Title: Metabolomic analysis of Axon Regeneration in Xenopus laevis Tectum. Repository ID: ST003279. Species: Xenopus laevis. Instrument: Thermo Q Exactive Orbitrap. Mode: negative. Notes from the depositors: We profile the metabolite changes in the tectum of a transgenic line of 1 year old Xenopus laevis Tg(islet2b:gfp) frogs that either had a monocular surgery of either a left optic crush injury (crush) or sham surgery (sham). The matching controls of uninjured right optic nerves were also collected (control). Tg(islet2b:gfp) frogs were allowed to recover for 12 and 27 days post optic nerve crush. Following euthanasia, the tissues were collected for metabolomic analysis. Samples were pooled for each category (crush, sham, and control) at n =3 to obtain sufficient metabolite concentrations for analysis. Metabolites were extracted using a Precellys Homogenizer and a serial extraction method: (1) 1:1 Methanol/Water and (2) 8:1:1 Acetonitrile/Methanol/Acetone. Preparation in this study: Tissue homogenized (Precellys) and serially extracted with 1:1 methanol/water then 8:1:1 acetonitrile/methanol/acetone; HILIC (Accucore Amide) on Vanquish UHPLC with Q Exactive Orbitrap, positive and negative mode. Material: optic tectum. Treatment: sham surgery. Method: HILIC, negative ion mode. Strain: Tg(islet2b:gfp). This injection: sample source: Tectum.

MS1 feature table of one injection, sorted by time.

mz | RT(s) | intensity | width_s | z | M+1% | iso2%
219.8551 | 827 | 3.6e4 | 3 | - | - | -
235.0836 | 827 | 3.5e4 | 5 | - | - | -
221.8522 | 827 | 3.4e4 | 3 | - | - | -
180.9724 | 827 | 2.8e4 | 4 | - | - | -
128.9585 | 827 | 2.7e4 | 3 | - | - | -
259.8164 | 827 | 2.1e4 | 4 | - | - | -
381.1604 | 827 | 1.9e4 | 4 | - | - | -
119.0339 | 827 | 1.8e4 | 4 | - | - | -
136.8621 | 827 | 1.7e4 | 4 | - | - | -
421.2271 | 827 | 1.7e4 | 4 | - | - | -
441.6815 | 827 | 1.7e4 | 3 | - | - | -
248.9606 | 827 | 1.6e4 | 4 | - | - | -
134.8937 | 827 | 1.5e4 | 6 | - | - | -
439.6845 | 827 | 1.5e4 | 4 | - | - | -
209.8334 | 827 | 1.4e4 | 4 | - | - | -
159.8444 | 827 | 1.4e4 | 4 | - | - | -
140.9118 | 827 | 1.4e4 | 3 | - | - | -
162.8416 | 827 | 1.4e4 | 4 | - | - | -
164.8354 | 827 | 1.2e4 | 8 | - | - | -
161.8414 | 827 | 1.2e4 | 4 | - | - | -
188.8970 | 827 | 1.2e4 | 6 | - | - | -
142.9089 | 827 | 1.1e4 | 4 | - | - | -
164.8387 | 827 | 1.1e4 | 4 | - | - | -
119.9459 | 827 | 1.1e4 | 4 | - | - | -
186.1031 | 827 | 9.8e3 | 3 | - | - | -
148.0065 | 827 | 9.7e3 | 5 | - | - | -
167.9310 | 827 | 9.7e3 | 7 | - | - | -
443.6786 | 827 | 9.3e3 | 4 | - | - | -
116.9274 | 827 | 8.6e3 | 4 | - | - | -
135.9700 | 827 | 8.4e3 | 5 | - | - | -
182.0219 | 827 | 8.1e3 | 5 | - | - | -
123.9010 | 827 | 7.9e3 | 5 | - | - | -
118.9297 | 827 | 7.4e3 | 4 | - | - | -
214.1346 | 827 | 7.3e3 | 5 | - | - | -
200.1189 | 827 | 7.0e3 | 4 | - | - | -
129.9748 | 827 | 6.9e3 | 4 | - | - | -
108.9008 | 827 | 6.8e3 | 4 | - | - | -
170.9435 | 827 | 6.4e3 | 5 | - | - | -
262.9763 | 827 | 6.3e3 | 4 | - | - | -
136.8609 | 827 | 6.3e3 | 4 | - | - | -
167.8360 | 827 | 6.1e3 | 5 | - | - | -
117.9999 | 827 | 5.6e3 | 4 | - | - | -
194.9882 | 827 | 5.4e3 | 5 | - | - | -
166.9148 | 827 | 5.4e3 | 8 | - | - | -
280.0703 | 827 | 5.3e3 | 5 | - | - | -
173.0844 | 827 | 5.0e3 | 4 | - | - | -
166.8358 | 827 | 4.9e3 | 8 | - | - | -
166.8342 | 827 | 4.9e3 | 6 | - | - | -
316.9480 | 827 | 4.9e3 | 5 | - | - | -
222.0801 | 827 | 4.9e3 | 4 | - | - | -
196.9465 | 827 | 4.6e3 | 5 | - | - | -
469.7128 | 827 | 4.6e3 | 19 | - | - | -
278.0733 | 827 | 4.4e3 | 18 | - | - | -
136.8907 | 827 | 4.4e3 | 23 | - | - | -
137.0082 | 827 | 4.3e3 | 4 | - | - | -
169.8329 | 827 | 4.0e3 | 8 | - | - | -
467.7160 | 827 | 4.0e3 | 15 | - | - | -
445.6757 | 827 | 3.4e3 | 21 | - | - | -
121.9430 | 827 | 3.2e3 | 3 | - | - | -
162.9021 | 827 | 3.0e3 | 5 | - | - | -
169.9281 | 827 | 2.8e3 | 21 | - | - | -
330.9639 | 827 | 2.8e3 | 3 | - | - | -
282.0674 | 827 | 2.7e3 | 18 | - | - | -
172.9406 | 827 | 2.6e3 | 15 | - | - | -
126.9349 | 827 | 2.5e3 | 9 | - | - | -
270.0654 | 827 | 1.8e3 | 13 | - | - | -
436.5766 | 827 | 1.4e3 | 9 | - | - | -
92.0058 | 828 | 3.7e4 | 4 | - | - | -
92.9268 | 828 | 2.1e4 | 4 | - | - | -
93.0067 | 828 | 1.3e4 | 4 | - | - | -
94.9239 | 828 | 1.3e4 | 4 | - | - | -
94.9893 | 828 | 1.3e4 | 5 | - | - | -
116.0028 | 828 | 9.9e3 | 4 | - | - | -
107.9927 | 828 | 9.6e3 | 3 | - | - | -
383.1575 | 828 | 6.0e3 | 6 | - | - | -
96.9864 | 828 | 4.8e3 | 8 | - | - | -
236.0959 | 828 | 4.1e3 | 17 | - | - | -
70.9448 | 828 | 4.1e3 | 5 | - | - | -
110.8979 | 828 | 3.6e3 | 6 | - | - | -
89.0232 | 828 | 3.5e3 | 7 | - | - | -
72.9418 | 828 | 3.5e3 | 13 | - | - | -
256.9195 | 828 | 2.0e3 | 5 | - | - | -
232.1090 | 828 | 1.6e3 | 26 | - | - | -
789.5672 | 830 | 1.7e3 | 6 | - | - | -
87.7270 | 834 | 2.0e3 | 7 | - | - | -
134.8639 | 835 | 3.2e4 | 4 | - | - | -
188.8970 | 835 | 1.3e4 | 4 | - | - | -
127.0003 | 835 | 1.1e4 | 5 | - | - | -
119.9459 | 835 | 9.3e3 | 8 | - | - | -
118.9297 | 835 | 6.0e3 | 12 | - | - | -
108.9008 | 835 | 6.0e3 | 12 | - | - | -
197.0380 | 835 | 4.9e3 | 16 | - | - | -
203.8440 | 835 | 2.9e3 | 19 | - | - | -
181.8369 | 835 | 2.7e3 | 18 | - | - | -
240.0047 | 835 | 2.5e3 | 12 | - | - | -
145.9489 | 835 | 2.2e3 | 10 | - | - | -
298.9433 | 835 | 2.1e3 | 17 | - | - | -
465.7188 | 835 | 1.7e3 | 12 | - | - | -
157.8715 | 835 | 1.6e3 | 13 | - | - | -
270.0655 | 835 | 1.6e3 | 10 | - | - | -
221.8522 | 836 | 3.9e4 | 7 | - | - | -
219.8551 | 836 | 3.6e4 | 10 | - | - | -
160.8412 | 836 | 3.5e4 | 6 | - | - | -
205.8393 | 836 | 3.4e4 | 12 | - | - | -
207.8364 | 836 | 3.4e4 | 12 | - | - | -
92.0058 | 836 | 2.7e4 | 4 | - | - | -
198.8080 | 836 | 2.2e4 | 5 | - | - | -
259.8165 | 836 | 1.8e4 | 10 | - | - | -
209.0677 | 836 | 1.8e4 | 12 | 1 | 6 | -
134.8937 | 836 | 1.7e4 | 10 | - | - | -
92.9268 | 836 | 1.7e4 | 4 | - | - | -
136.8621 | 836 | 1.5e4 | 12 | - | - | -
119.0339 | 836 | 1.4e4 | 12 | - | - | -
94.9239 | 836 | 1.3e4 | 5 | - | - | -
102.9557 | 836 | 1.2e4 | 6 | - | - | -
381.1605 | 836 | 1.2e4 | 10 | 1 | 32 | -
209.8334 | 836 | 1.1e4 | 10 | - | - | -
248.9606 | 836 | 8.5e3 | 12 | - | - | -
116.9274 | 836 | 7.3e3 | 10 | - | - | -
200.1189 | 836 | 6.1e3 | 10 | - | - | -
219.0967 | 836 | 5.7e3 | 4 | - | - | -
155.8733 | 836 | 3.9e3 | 10 | - | - | -
195.8047 | 836 | 2.3e3 | 10 | - | - | -
196.8110 | 837 | 1.8e4 | 5 | - | - | -
223.8493 | 837 | 1.2e4 | 15 | - | - | -
93.0067 | 837 | 1.1e4 | 5 | - | - | -
140.9118 | 837 | 1.1e4 | 4 | - | - | -
94.9893 | 837 | 1.0e4 | 5 | - | - | -
107.9927 | 837 | 9.3e3 | 5 | - | - | -
164.8364 | 837 | 7.6e3 | 6 | - | - | -
197.8132 | 837 | 4.9e3 | 12 | - | - | -
217.8599 | 837 | 3.0e3 | 8 | - | - | -
126.9349 | 837 | 2.3e3 | 12 | - | - | -
298.0968 | 837 | 2.1e3 | 12 | - | - | -
259.0501 | 837 | 2.1e3 | 9 | - | - | -
156.8859 | 837 | 2.0e3 | 19 | - | - | -
119.9928 | 837 | 1.8e3 | 7 | - | - | -
163.8462 | 837 | 1.8e3 | 12 | - | - | -
229.8841 | 837 | 1.7e3 | 10 | - | - | -
326.0582 | 837 | 1.4e3 | 7 | - | - | -
134.8639 | 839 | 2.5e4 | 4 | - | - | -
198.8080 | 839 | 2.1e4 | 6 | - | - | -
161.8414 | 839 | 1.3e4 | 10 | - | - | -
163.8385 | 839 | 4.4e3 | 15 | - | - | -
153.8678 | 839 | 3.1e3 | 20 | - | - | -
125.8981 | 839 | 2.4e3 | 18 | - | - | -
789.5735 | 839 | 1.9e3 | 15 | - | - | -
409.6563 | 839 | 1.8e3 | 40 | - | - | -
169.8628 | 839 | 1.6e3 | 18 | - | - | -
174.0452 | 839 | 1.6e3 | 8 | - | - | -
258.0467 | 840 | 1.5e4 | 7 | - | - | -
188.8969 | 840 | 1.0e4 | 5 | - | - | -
164.8386 | 840 | 9.5e3 | 6 | - | - | -
197.8027 | 840 | 6.6e3 | 14 | - | - | -
136.8907 | 840 | 6.4e3 | 7 | - | - | -
197.8124 | 840 | 5.1e3 | 7 | - | - | -
258.8192 | 840 | 3.4e3 | 18 | - | - | -
115.9196 | 840 | 3.4e3 | 13 | - | - | -
125.8992 | 840 | 2.8e3 | 7 | - | - | -
174.0941 | 840 | 2.2e3 | 8 | - | - | -
499.7236 | 840 | 1.6e3 | 8 | - | - | -
284.0810 | 840 | 1.4e3 | 12 | - | - | -
134.8651 | 842 | 1.7e4 | 3 | - | - | -
421.2271 | 842 | 1.3e4 | 12 | - | - | -
129.9748 | 842 | 5.4e3 | 10 | - | - | -
250.1118 | 842 | 4.6e3 | 14 | - | - | -
166.8342 | 842 | 4.5e3 | 10 | - | - | -
199.0350 | 842 | 3.5e3 | 12 | - | - | -
325.1846 | 842 | 3.5e3 | 12 | - | - | -
115.0026 | 842 | 1.8e3 | 20 | - | - | -
146.0314 | 842 | 1.5e3 | 12 | - | - | -
92.0058 | 843 | 1.8e4 | 4 | - | - | -
162.8416 | 843 | 8.3e3 | 5 | - | - | -
93.0067 | 843 | 6.9e3 | 4 | - | - | -
432.5824 | 843 | 1.6e3 | 16 | - | - | -
171.8310 | 843 | 1.5e3 | 34 | - | - | -
789.5533 | 846 | 1.7e3 | 6 | - | - | -
135.8938 | 849 | 3.3e3 | 9 | - | - | -
188.8970 | 850 | 1.3e4 | 5 | - | - | -
136.8621 | 850 | 1.0e4 | 4 | - | - | -
182.0219 | 850 | 7.3e3 | 4 | - | - | -
256.8220 | 850 | 3.3e3 | 5 | - | - | -
121.9430 | 850 | 3.1e3 | 9 | - | - | -
134.8937 | 852 | 3.9e4 | 7 | - | - | -
134.8651 | 852 | 3.2e4 | 6 | - | - | -
128.9586 | 852 | 2.9e4 | 4 | - | - | -
259.8164 | 852 | 2.4e4 | 6 | - | - | -
180.9724 | 852 | 2.3e4 | 4 | - | - | -
421.2271 | 852 | 2.2e4 | 5 | 1 | 16 | -
381.1605 | 852 | 2.1e4 | 7 | - | - | -
136.8621 | 852 | 2.1e4 | 5 | - | - | -
119.0339 | 852 | 1.9e4 | 5 | - | - | -
148.0065 | 852 | 1.9e4 | 7 | - | - | -
161.8414 | 852 | 1.8e4 | 6 | - | - | -
162.8417 | 852 | 1.8e4 | 5 | 1 | 11 | 88
286.0812 | 852 | 1.7e4 | 15 | - | - | -
140.9119 | 852 | 1.6e4 | 7 | - | - | -
144.9226 | 852 | 1.6e4 | 8 | - | - | -
116.0028 | 852 | 1.5e4 | 5 | - | - | -
159.8443 | 852 | 1.5e4 | 6 | - | - | -
116.9275 | 852 | 1.5e4 | 7 | - | - | -
209.8335 | 852 | 1.5e4 | 6 | - | - | -
136.8907 | 852 | 1.4e4 | 8 | - | - | -
94.9239 | 852 | 1.3e4 | 6 | - | - | -
135.9700 | 852 | 1.3e4 | 6 | - | - | -
248.9606 | 852 | 1.2e4 | 4 | - | - | -
167.9310 | 852 | 1.2e4 | 5 | - | - | -
127.0003 | 852 | 1.2e4 | 5 | - | - | -
223.8492 | 852 | 1.2e4 | 6 | - | - | -
117.9999 | 852 | 1.2e4 | 4 | - | - | -
119.9459 | 852 | 1.1e4 | 7 | - | - | -
214.1347 | 852 | 1.1e4 | 7 | - | - | -
441.6816 | 852 | 1.0e4 | 6 | - | - | -
142.9089 | 852 | 9.9e3 | 6 | - | - | -
118.9297 | 852 | 9.8e3 | 4 | - | - | -
166.9148 | 852 | 9.7e3 | 8 | - | - | -
186.1031 | 852 | 9.5e3 | 8 | - | - | -
200.1189 | 852 | 9.2e3 | 7 | - | - | -
129.9748 | 852 | 8.3e3 | 6 | - | - | -
383.1574 | 852 | 8.1e3 | 4 | - | - | -
163.8385 | 852 | 7.8e3 | 4 | - | - | -
236.0959 | 852 | 7.5e3 | 7 | - | - | -
443.6786 | 852 | 7.3e3 | 5 | - | - | -
136.8609 | 852 | 7.3e3 | 7 | - | - | -
250.1118 | 852 | 7.3e3 | 9 | - | - | -
177.8442 | 852 | 6.9e3 | 5 | - | - | -
197.0380 | 852 | 6.7e3 | 5 | - | - | -
168.9119 | 852 | 6.6e3 | 10 | - | - | -
146.9651 | 852 | 6.5e3 | 4 | - | - | -
222.0801 | 852 | 6.4e3 | 8 | - | - | -
196.9465 | 852 | 6.4e3 | 5 | - | - | -
280.0703 | 852 | 6.3e3 | 7 | - | - | -
155.8733 | 852 | 5.9e3 | 5 | - | - | -
115.9196 | 852 | 5.9e3 | 9 | - | - | -
199.0351 | 852 | 5.7e3 | 4 | - | - | -
325.1847 | 852 | 5.5e3 | 5 | - | - | -
70.9448 | 852 | 5.5e3 | 8 | - | - | -
166.8344 | 852 | 5.4e3 | 6 | - | - | -
258.8191 | 852 | 5.0e3 | 5 | - | - | -
282.0674 | 852 | 5.0e3 | 5 | - | - | -
264.9347 | 852 | 4.9e3 | 4 | - | - | -
231.9316 | 852 | 4.9e3 | 7 | - | - | -
278.0732 | 852 | 4.8e3 | 6 | - | - | -
316.9482 | 852 | 4.7e3 | 8 | - | - | -
125.8981 | 852 | 4.7e3 | 6 | - | - | -
194.9882 | 852 | 4.6e3 | 8 | - | - | -
88.0028 | 852 | 4.5e3 | 6 | - | - | -
211.9731 | 852 | 4.5e3 | 5 | - | - | -
256.9943 | 852 | 4.4e3 | 8 | - | - | -
163.9879 | 852 | 4.3e3 | 7 | - | - | -
170.9435 | 852 | 4.3e3 | 7 | - | - | -
179.8414 | 852 | 4.2e3 | 6 | - | - | -
311.1691 | 852 | 4.2e3 | 5 | - | - | -
138.8592 | 852 | 4.1e3 | 9 | - | - | -
184.0190 | 852 | 4.1e3 | 7 | - | - | -
181.8368 | 852 | 4.1e3 | 5 | - | - | -
169.8628 | 852 | 4.0e3 | 5 | - | - | -
437.6878 | 852 | 4.0e3 | 6 | - | - | -
110.8979 | 852 | 3.9e3 | 8 | - | - | -
72.9418 | 852 | 3.8e3 | 7 | - | - | -
262.9763 | 852 | 3.8e3 | 6 | - | - | -
130.9556 | 852 | 3.8e3 | 7 | - | - | -
166.8358 | 852 | 3.8e3 | 6 | - | - | -
150.9407 | 852 | 3.8e3 | 7 | - | - | -
169.9281 | 852 | 3.7e3 | 7 | - | - | -
150.8858 | 852 | 3.6e3 | 5 | - | - | -
261.8134 | 852 | 3.5e3 | 5 | - | - | -
238.9316 | 852 | 3.5e3 | 7 | - | - | -
145.9489 | 852 | 3.4e3 | 5 | - | - | -
152.8829 | 852 | 3.3e3 | 6 | - | - | -
209.0614 | 852 | 3.2e3 | 6 | - | - | -
120.9268 | 852 | 3.1e3 | 5 | - | - | -
298.0966 | 852 | 3.1e3 | 14 | - | - | -
469.7130 | 852 | 3.0e3 | 5 | - | - | -
155.8648 | 852 | 3.0e3 | 15 | - | - | -
240.0047 | 852 | 3.0e3 | 5 | - | - | -
156.8859 | 852 | 2.9e3 | 5 | - | - | -
330.9639 | 852 | 2.7e3 | 6 | - | - | -
245.9474 | 852 | 2.7e3 | 6 | - | - | -
174.0452 | 852 | 2.6e3 | 7 | - | - | -
204.8711 | 852 | 2.5e3 | 8 | - | - | -
332.9224 | 852 | 2.5e3 | 5 | - | - | -
384.9357 | 852 | 2.3e3 | 8 | - | - | -
214.0485 | 852 | 2.3e3 | 6 | - | - | -
241.7580 | 852 | 2.3e3 | 10 | - | - | -
196.0378 | 852 | 2.0e3 | 5 | - | - | -
164.8992 | 852 | 2.0e3 | 7 | - | - | -
105.9593 | 852 | 2.0e3 | 6 | - | - | -
179.8917 | 852 | 1.9e3 | 6 | - | - | -
203.8441 | 852 | 1.9e3 | 5 | - | - | -
238.0930 | 852 | 1.9e3 | 5 | - | - | -
126.9040 | 852 | 1.9e3 | 5 | - | - | -
220.8140 | 852 | 1.8e3 | 6 | - | - | -
87.7266 | 852 | 1.8e3 | 10 | - | - | -
252.1089 | 852 | 1.8e3 | 24 | - | - | -
284.0810 | 852 | 1.8e3 | 5 | - | - | -
189.9206 | 852 | 1.7e3 | 6 | - | - | -
226.0486 | 852 | 1.7e3 | 6 | - | - | -
423.2076 | 852 | 1.7e3 | 4 | - | - | -
224.0772 | 852 | 1.6e3 | 7 | - | - | -
171.8598 | 852 | 1.5e3 | 6 | - | - | -
254.9059 | 852 | 1.4e3 | 6 | - | - | -
174.9554 | 852 | 1.4e3 | 7 | - | - | -
439.6845 | 853 | 9.9e3 | 7 | - | - | -
413.6502 | 853 | 3.2e3 | 9 | - | - | -
168.8313 | 853 | 1.8e3 | 6 | - | - | -
789.5323 | 853 | 1.7e3 | 24 | - | - | -
162.8382 | 854 | 2.1e4 | 3 | - | - | -
92.9268 | 854 | 1.8e4 | 6 | - | - | -
107.9927 | 854 | 1.3e4 | 6 | - | - | -
94.9893 | 854 | 1.1e4 | 6 | - | - | -
260.1407 | 854 | 1.4e3 | 7 | - | - | -
87.7287 | 855 | 2.0e3 | 15 | - | - | -
789.5453 | 857 | 1.6e3 | 9 | - | - | -
92.0058 | 859 | 3.0e4 | 4 | - | - | -
128.9586 | 859 | 1.9e4 | 5 | - | - | -
92.9268 | 859 | 1.7e4 | 4 | - | - | -
93.0067 | 859 | 1.3e4 | 4 | - | - | -
94.9239 | 859 | 1.0e4 | 4 | - | - | -
94.9893 | 859 | 9.6e3 | 4 | - | - | -
219.0967 | 859 | 5.1e3 | 15 | - | - | -
118.9297 | 859 | 4.6e3 | 16 | - | - | -
87.7309 | 859 | 2.1e3 | 8 | - | - | -
205.8393 | 861 | 2.6e4 | 6 | - | - | -
108.9008 | 861 | 5.1e3 | 8 | - | - | -
280.0703 | 861 | 5.0e3 | 13 | - | - | -
177.8442 | 861 | 4.4e3 | 7 | - | - | -
115.9196 | 861 | 4.0e3 | 10 | - | - | -
170.9435 | 861 | 3.9e3 | 7 | - | - | -
199.0351 | 861 | 3.7e3 | 10 | - | - | -
258.8193 | 861 | 3.6e3 | 9 | - | - | -
253.8270 | 861 | 3.4e3 | 9 | - | - | -
231.9316 | 861 | 3.2e3 | 6 | - | - | -
184.0191 | 861 | 2.9e3 | 6 | - | - | -
330.9640 | 861 | 2.5e3 | 6 | - | - | -
270.0655 | 861 | 2.0e3 | 14 | - | - | -
145.9228 | 861 | 1.5e3 | 8 | - | - | -
221.8522 | 863 | 3.6e4 | 4 | - | - | -
198.8080 | 863 | 2.4e4 | 7 | - | - | -
258.0467 | 863 | 2.4e4 | 13 | - | - | -
259.8165 | 863 | 2.0e4 | 10 | - | - | -
164.8359 | 863 | 1.6e4 | 4 | - | - | -
421.2272 | 863 | 1.6e4 | 12 | - | - | -
209.8335 | 863 | 1.5e4 | 5 | - | - | -
148.0065 | 863 | 1.3e4 | 13 | - | - | -
161.8414 | 863 | 1.3e4 | 10 | - | - | -
180.9725 | 863 | 1.3e4 | 12 | - | - | -
162.8417 | 863 | 1.2e4 | 7 | 1 | 21 | -
159.8444 | 863 | 1.2e4 | 10 | - | - | -
136.8610 | 863 | 1.1e4 | 4 | - | - | -
135.9701 | 863 | 9.7e3 | 12 | - | - | -
186.1032 | 863 | 9.6e3 | 10 | - | - | -
153.8678 | 863 | 8.3e3 | 5 | - | - | -
200.1189 | 863 | 7.7e3 | 10 | - | - | -
203.7987 | 863 | 7.6e3 | 12 | - | - | -
129.9748 | 863 | 6.0e3 | 16 | - | - | -
163.8385 | 863 | 5.9e3 | 7 | - | - | -
197.8125 | 863 | 5.7e3 | 6 | - | - | -
155.8648 | 863 | 5.3e3 | 7 | - | - | -
117.9999 | 863 | 5.2e3 | 10 | - | - | -
383.1576 | 863 | 5.0e3 | 13 | - | - | -
138.8592 | 863 | 4.3e3 | 6 | - | - | -
158.8459 | 863 | 4.1e3 | 4 | - | - | -
166.8343 | 863 | 4.0e3 | 14 | - | - | -
256.8222 | 863 | 3.9e3 | 13 | - | - | -
181.8369 | 863 | 3.8e3 | 13 | - | - | -
196.9465 | 863 | 3.8e3 | 7 | - | - | -
179.8396 | 863 | 3.7e3 | 7 | - | - | -
262.9764 | 863 | 3.6e3 | 6 | - | - | -
161.8491 | 863 | 3.3e3 | 15 | - | - | -
382.1639 | 863 | 3.2e3 | 9 | - | - | -
166.8356 | 863 | 3.1e3 | 17 | - | - | -
152.8829 | 863 | 3.0e3 | 12 | - | - | -
261.8135 | 863 | 3.0e3 | 12 | - | - | -
231.0710 | 863 | 2.7e3 | 5 | - | - | -
120.9268 | 863 | 2.5e3 | 12 | - | - | -
214.0485 | 863 | 2.1e3 | 13 | - | - | -
156.8859 | 863 | 2.0e3 | 9 | - | - | -
242.0018 | 863 | 1.6e3 | 12 | - | - | -
332.9223 | 863 | 1.6e3 | 9 | - | - | -
140.9119 | 864 | 1.1e4 | 12 | - | - | -
87.7269 | 865 | 1.7e3 | 8 | - | - | -
87.7278 | 865 | 1.4e3 | 35 | - | - | -
218.0933 | 866 | 3.8e4 | 7 | - | - | -
188.8970 | 866 | 1.2e4 | 7 | - | - | -
92.9268 | 866 | 1.1e4 | 4 | - | - | -
94.9239 | 866 | 9.4e3 | 9 | - | - | -
102.9557 | 866 | 8.5e3 | 3 | - | - | -
196.0378 | 866 | 2.1e3 | 8 | - | - | -
219.8551 | 868 | 3.6e4 | 3 | - | - | -
221.8523 | 868 | 3.5e4 | 3 | - | - | -
134.8639 | 868 | 3.4e4 | 5 | - | - | -
198.8080 | 868 | 2.2e4 | 5 | - | - | -
381.1605 | 868 | 1.4e4 | 12 | - | - | -
223.8493 | 868 | 1.1e4 | 7 | - | - | -
164.8354 | 868 | 1.1e4 | 5 | - | - | -
200.8051 | 868 | 1.1e4 | 12 | - | - | -
116.0028 | 868 | 9.5e3 | 13 | - | - | -
257.0530 | 868 | 8.0e3 | 13 | - | - | -
70.9448 | 868 | 4.4e3 | 14 | - | - | -
